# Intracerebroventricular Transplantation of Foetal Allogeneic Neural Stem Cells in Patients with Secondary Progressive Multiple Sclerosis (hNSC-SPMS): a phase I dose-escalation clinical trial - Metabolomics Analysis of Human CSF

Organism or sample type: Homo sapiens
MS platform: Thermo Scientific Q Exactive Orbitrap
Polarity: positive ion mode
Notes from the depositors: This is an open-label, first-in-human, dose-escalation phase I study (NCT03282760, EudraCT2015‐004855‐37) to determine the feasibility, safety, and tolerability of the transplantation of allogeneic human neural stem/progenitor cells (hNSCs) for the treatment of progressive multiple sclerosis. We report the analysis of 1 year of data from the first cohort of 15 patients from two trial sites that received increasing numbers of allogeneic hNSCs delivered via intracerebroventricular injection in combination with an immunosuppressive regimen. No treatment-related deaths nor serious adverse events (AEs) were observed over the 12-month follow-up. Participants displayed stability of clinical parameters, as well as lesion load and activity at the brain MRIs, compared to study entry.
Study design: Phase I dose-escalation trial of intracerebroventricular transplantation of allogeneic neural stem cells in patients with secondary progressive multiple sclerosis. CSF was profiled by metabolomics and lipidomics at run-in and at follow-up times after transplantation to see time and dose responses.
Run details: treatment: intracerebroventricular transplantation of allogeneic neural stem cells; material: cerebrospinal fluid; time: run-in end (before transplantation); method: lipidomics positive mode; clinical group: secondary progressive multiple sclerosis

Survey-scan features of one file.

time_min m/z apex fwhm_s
1.92 134.6389 9.5e4 7
1.92 235.1179 9.4e4 9
1.92 462.8498 9.1e4 9
1.92 438.6106 9.0e4 7
1.92 171.0314 8.9e4 7
1.92 268.9964 8.8e4 30
1.92 271.0657 7.8e4 9
1.92 295.1751 7.6e4 10
1.92 178.4748 7.3e4 9
1.92 195.1227 6.9e4 76
1.92 206.0431 6.6e4 7
1.92 670.2428 6.2e4 9
1.92 339.0929 5.9e4 5
1.92 234.0067 5.7e4 12
1.92 329.0355 5.2e4 10
1.94 171.1491 2.4e5 11
1.94 482.4045 1.0e5 11
1.94 228.2321 1.0e5 10
1.94 269.2109 9.2e4 20
1.94 289.0762 8.3e4 7
1.94 327.0562 7.9e4 36
1.94 438.3790 6.4e4 21
1.94 270.9753 5.7e4 10
1.94 283.2630 5.4e4 62
1.94 248.9813 4.8e4 15
1.97 562.0989 1.6e5 5
1.97 745.2175 1.4e5 5
1.97 374.3023 1.3e5 10
1.97 433.0843 1.2e5 13
1.97 410.3744 1.2e5 11
1.97 324.9861 8.0e4 12
1.97 279.2318 6.3e4 17
1.97 269.2473 6.3e4 32
1.97 271.2265 6.3e4 32
1.99 547.1181 2.4e5 6
1.99 561.0971 2.4e5 6
1.99 605.1782 2.1e5 4
1.99 326.9641 1.9e5 5
1.99 523.0690 1.5e5 6
1.99 420.3315 1.3e5 19
